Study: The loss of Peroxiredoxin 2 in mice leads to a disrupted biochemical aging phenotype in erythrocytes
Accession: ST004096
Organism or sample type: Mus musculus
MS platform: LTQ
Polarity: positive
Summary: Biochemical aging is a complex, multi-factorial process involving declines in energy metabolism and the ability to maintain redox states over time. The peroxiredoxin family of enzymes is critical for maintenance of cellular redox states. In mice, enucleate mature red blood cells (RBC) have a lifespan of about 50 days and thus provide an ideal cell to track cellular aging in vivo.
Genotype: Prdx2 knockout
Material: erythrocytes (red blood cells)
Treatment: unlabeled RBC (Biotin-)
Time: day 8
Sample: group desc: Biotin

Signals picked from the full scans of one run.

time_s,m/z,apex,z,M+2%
290,976.9,2.2e5,-,-
290,761.5,1.9e5,-,-
290,885.4,1.6e5,-,-
290,628.3,1.4e5,-,-
290,958.4,1.3e5,-,-
290,634.7,1.3e5,-,-
290,936.2,1.2e5,-,-
290,633.2,1.1e5,-,-
290,946.9,1.1e5,-,-
290,758.1,8.8e4,-,-
290,969.4,8.4e4,-,-
290,948.3,7.6e4,-,-
291,644.9,3.0e5,1,29
291,637.7,2.8e5,-,-
291,770.2,1.4e5,-,-
291,772.2,1.3e5,-,-
291,643.7,1.2e5,-,-
291,627.9,1.1e5,-,-
291,636.7,1.1e5,-,-
291,654.9,1.0e5,-,-
291,874.1,9.1e4,-,-
291,649.4,8.4e4,-,-
291,980.3,7.5e4,-,-
291,652.4,3.2e5,1,-
291,645.2,2.6e5,1,-
291,667.0,2.2e5,-,-
291,574.4,1.9e5,1,30
291,771.1,1.5e5,-,-
291,664.4,1.4e5,-,-
291,675.5,1.4e5,-,-
291,806.9,1.4e5,1,-
291,788.0,1.3e5,-,-
291,779.5,1.3e5,1,-
291,876.9,1.3e5,1,-
291,797.4,1.2e5,-,-
291,561.8,1.2e5,-,-
291,788.8,1.1e5,-,-
291,562.7,1.1e5,-,-
291,667.5,1.1e5,-,-
291,781.4,1.1e5,1,-
291,657.5,9.9e4,1,-
291,671.4,9.8e4,-,-
291,649.7,9.4e4,-,-
291,793.5,9.1e4,-,-
291,869.4,8.7e4,-,-
291,669.2,8.0e4,-,-
291,580.7,2.6e5,1,13
291,681.8,2.1e5,1,-
291,587.8,1.5e5,-,-
291,823.9,1.3e5,-,-
291,815.4,1.1e5,-,-
291,814.3,1.0e5,-,-
291,790.6,9.7e4,-,-
291,842.8,8.7e4,-,-
291,660.0,8.0e4,-,-
292,919.6,1.7e5,-,-
292,689.4,1.7e5,1,-
292,606.0,1.1e5,-,-
292,850.4,1.1e5,-,-
292,599.3,1.1e5,-,-
292,594.1,1.0e5,1,-
292,978.1,8.7e4,-,-
292,612.5,1.5e5,-,-
292,712.1,8.5e4,1,-
292,625.4,8.0e4,-,-
292,832.8,7.8e4,-,-
293,562.2,7.8e4,-,-
293,928.5,7.5e4,1,-
293,986.3,7.8e4,-,-
294,833.8,8.6e4,-,-
294,186.1,8.6e4,-,-
295,225.2,1.4e5,1,-
296,503.3,8.0e4,1,-
296,498.2,7.5e4,1,-
297,547.4,9.2e4,1,-
297,542.2,8.0e4,1,15
297,591.4,7.7e4,1,-
297,377.3,7.9e4,1,-
298,811.0,1.4e5,1,-
298,411.6,9.5e4,-,-
298,454.0,8.1e4,-,-
300,185.1,7.5e4,-,-
300,332.2,1.8e5,1,22
301,777.2,1.1e5,-,-
302,247.9,2.6e5,1,12
302,231.1,8.9e4,-,-
303,292.0,4.7e5,1,-
303,297.2,2.2e5,1,-
304,417.3,2.4e5,-,-
304,811.0,2.0e5,1,14
304,418.5,1.3e5,-,-
304,454.0,8.1e4,-,-
304,561.4,8.0e4,1,-
304,605.4,8.0e4,1,-
304,232.1,3.1e5,1,-
304,263.9,2.5e5,1,9
304,269.2,2.0e5,1,-
304,215.1,1.1e5,-,-
304,237.2,7.6e4,-,-
305,291.2,1.2e5,-,-
305,217.1,1.2e5,-,-
305,234.0,1.1e5,-,-
305,254.1,1.1e5,-,-
306,431.9,2.2e6,1,6
306,437.2,4.1e5,1,-
306,474.1,1.6e5,1,-
306,431.4,2.1e5,-,-
306,394.5,1.4e5,-,-
306,239.1,9.1e4,-,-
308,660.8,1.0e5,1,-
308,261.9,2.4e6,1,-
308,245.0,9.0e5,-,-
308,267.1,5.7e5,1,-
308,510.8,1.2e5,1,-
308,216.1,1.1e5,-,-
308,411.3,9.0e4,-,-
309,362.1,8.8e4,-,-
309,244.1,8.0e4,-,-
309,417.4,3.0e5,-,-
309,811.1,2.0e5,-,-
309,812.0,1.8e5,1,-
309,810.5,1.8e5,1,-
309,806.8,1.5e5,1,-
309,411.1,1.2e5,-,-
309,804.7,1.1e5,-,-
309,412.0,8.5e4,-,-
310,277.9,2.8e6,1,3
310,283.2,1.0e6,1,-
310,277.0,4.6e5,-,-
310,537.5,1.1e5,-,-
310,700.8,8.3e4,-,-
310,260.1,7.8e4,-,-
310,246.0,3.4e6,1,2
310,229.1,1.3e6,1,-
310,251.2,2.6e5,1,-
310,542.4,1.1e5,-,-
310,435.7,7.7e4,-,-
311,359.3,5.6e6,1,3
311,336.9,7.4e5,1,-
311,398.2,7.7e4,-,-
311,354.2,1.2e7,1,3
311,336.3,3.3e5,-,-
311,375.3,8.0e4,-,-
312,384.2,2.6e5,-,-
312,389.3,1.6e5,1,-
312,324.3,1.3e7,1,3
312,323.6,1.8e6,-,-
312,346.3,1.5e6,1,3
312,669.2,8.3e5,1,12
312,647.1,6.6e5,1,10
312,646.3,2.4e5,-,-
312,377.4,2.1e5,-,-
312,322.5,1.9e5,-,-
312,383.0,1.7e5,-,-
312,746.3,1.6e5,1,9
312,341.2,1.3e5,-,-
312,378.2,9.2e4,-,-
312,345.3,1.0e5,-,-
314,367.3,1.1e5,-,-
315,260.0,1.8e5,1,-
316,423.1,4.9e5,1,10
316,810.9,1.3e5,1,-
316,863.1,2.9e5,1,17
316,445.4,1.9e5,1,-
316,439.1,1.7e5,-,-
316,857.2,1.1e5,-,-
316,481.9,9.9e4,1,-
316,861.7,8.2e4,-,-
316,867.0,8.0e4,1,-
316,838.8,7.7e4,1,23
316,858.9,4.2e5,-,-
316,857.8,1.7e5,-,-
316,835.0,1.5e5,-,-
316,434.4,1.4e5,-,-
316,862.2,1.4e5,-,-
316,853.4,1.3e5,-,-
317,419.0,9.6e5,1,-
317,329.8,5.7e5,1,7
317,858.4,1.9e5,-,-
317,313.0,1.6e5,-,-
317,439.9,1.3e5,-,-
317,752.8,1.3e5,1,30
317,853.9,1.3e5,1,-
317,335.2,1.2e5,-,-
317,322.3,9.1e4,-,-
317,751.8,7.5e4,-,-
317,441.3,2.9e5,1,-
317,856.7,1.2e5,-,-
317,422.5,1.1e5,-,-
317,852.7,1.1e5,-,-
317,278.4,1.0e5,-,-
318,860.0,2.0e5,1,-
318,854.4,7.8e4,-,-
318,279.0,4.8e5,1,-
318,477.9,2.1e5,1,-
318,301.2,1.2e5,-,-
318,376.1,1.1e5,-,-
318,719.0,9.0e4,-,-
318,411.0,8.3e4,-,-
319,435.4,3.2e5,-,-
